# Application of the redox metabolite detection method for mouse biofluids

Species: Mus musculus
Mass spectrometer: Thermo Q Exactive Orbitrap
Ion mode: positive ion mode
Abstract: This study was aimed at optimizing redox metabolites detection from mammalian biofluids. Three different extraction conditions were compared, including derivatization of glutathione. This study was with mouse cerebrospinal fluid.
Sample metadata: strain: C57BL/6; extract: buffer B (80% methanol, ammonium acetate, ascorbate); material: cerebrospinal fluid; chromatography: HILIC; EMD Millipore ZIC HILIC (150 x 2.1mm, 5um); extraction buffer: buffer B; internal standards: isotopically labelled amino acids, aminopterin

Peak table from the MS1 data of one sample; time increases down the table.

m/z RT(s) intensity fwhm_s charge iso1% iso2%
384.114 575 7.3e4 15 - - -
213.048 575 6.6e4 20 - - -
244.190 575 3.2e4 52 - - -
242.077 575 2.9e4 11 - - -
537.355 575 2.6e4 35 - - -
127.123 575 2.5e4 27 - - -
103.131 575 2.5e4 35 - - -
226.097 575 2.3e4 23 - - -
142.086 575 2.2e4 14 - - -
520.435 576 3.6e4 59 - - -
238.180 576 2.7e4 45 - - -
208.191 576 2.2e4 17 - - -
271.077 576 1.8e4 11 - - -
168.012 578 3.5e4 15 - - -
448.349 578 2.6e4 26 - - -
278.269 578 2.1e4 17 - - -
752.513 578 2.0e4 27 - - -
236.113 578 1.8e4 15 - - -
198.038 579 9.6e4 15 - - -
220.020 579 6.5e4 11 - - -
189.994 579 3.7e4 17 - - -
158.165 579 2.3e4 42 - - -
193.170 579 2.1e4 11 - - -
278.247 579 2.1e4 15 - - -
153.071 581 4.3e4 11 - - -
289.273 581 3.0e4 23 - - -
88.039 581 2.5e4 14 - - -
621.439 581 2.4e4 23 - - -
188.129 581 2.3e4 20 - - -
89.055 581 2.0e4 12 - - -
220.182 581 2.0e4 21 - - -
444.404 581 1.7e4 17 - - -
110.057 582 1.0e5 15 - - -
263.073 582 1.0e5 24 - - -
127.087 582 3.1e4 42 - - -
161.128 582 3.1e4 18 - - -
185.154 582 2.4e4 33 - - -
239.052 582 2.1e4 8 - - -
205.971 584 3.2e4 14 - - -
153.139 584 2.1e4 43 - - -
172.144 584 1.8e4 9 - - -
255.978 584 1.6e4 12 - - -
143.154 585 3.4e4 65 - - -
261.121 585 2.9e4 53 - - -
140.959 585 2.7e4 35 - - -
665.465 585 2.4e4 14 - - -
236.222 587 3.9e4 43 - - -
600.519 587 3.3e4 55 - - -
400.305 587 2.5e4 32 - - -
169.122 587 2.4e4 35 - - -
129.139 587 2.3e4 21 - - -
173.154 587 2.2e4 15 - - -
141.139 588 6.5e4 79 - - -
123.080 588 2.6e4 34 - - -
234.149 588 2.2e4 29 - - -
355.284 588 2.1e4 42 - - -
127.112 588 2.0e4 21 - - -
153.102 588 2.0e4 24 - - -
165.113 588 2.0e4 6 - - -
206.055 590 3.6e4 14 - - -
318.079 590 3.4e4 25 - - -
358.201 590 3.0e4 22 - - -
316.188 590 2.9e4 41 - - -
322.909 590 2.5e4 33 - - -
240.180 590 2.0e4 17 - - -
224.033 591 3.0e4 9 - - -
203.956 591 2.8e4 57 - - -
92.046 591 2.6e4 15 - - -
211.200 591 2.4e4 26 - - -
154.086 591 2.3e4 9 - - -
275.258 591 1.9e4 17 - - -
214.059 593 5.9e4 17 - - -
205.001 593 5.3e4 12 - - -
168.946 593 4.6e4 67 - - -
166.097 593 4.0e4 161 - - -
685.201 593 2.7e4 37 - - -
546.463 593 2.5e4 14 - - -
116.071 593 2.3e4 21 - - -
139.075 593 2.2e4 11 - - -
112.095 593 2.2e4 24 - - -
464.143 593 2.2e4 11 - - -
166.086 593 2.0e4 12 - - -
221.138 593 1.9e4 14 - - -
144.175 593 1.9e4 23 - - -
140.126 594 7.0e4 122 - - -
220.067 594 4.1e4 14 - - -
206.003 594 3.3e4 12 - - -
360.977 594 2.6e4 12 - - -
222.999 594 2.6e4 9 - - -
183.169 594 2.6e4 20 - - -
142.086 594 2.2e4 22 - - -
445.119 594 2.2e4 23 - - -
274.910 594 2.2e4 18 - - -
364.341 594 1.9e4 35 - - -
170.129 596 4.4e4 77 - - -
417.238 596 2.8e4 13 - - -
612.181 596 2.6e4 22 - - -
88.112 596 2.3e4 14 - - -
220.919 596 2.2e4 12 - - -
143.081 596 2.1e4 17 - - -
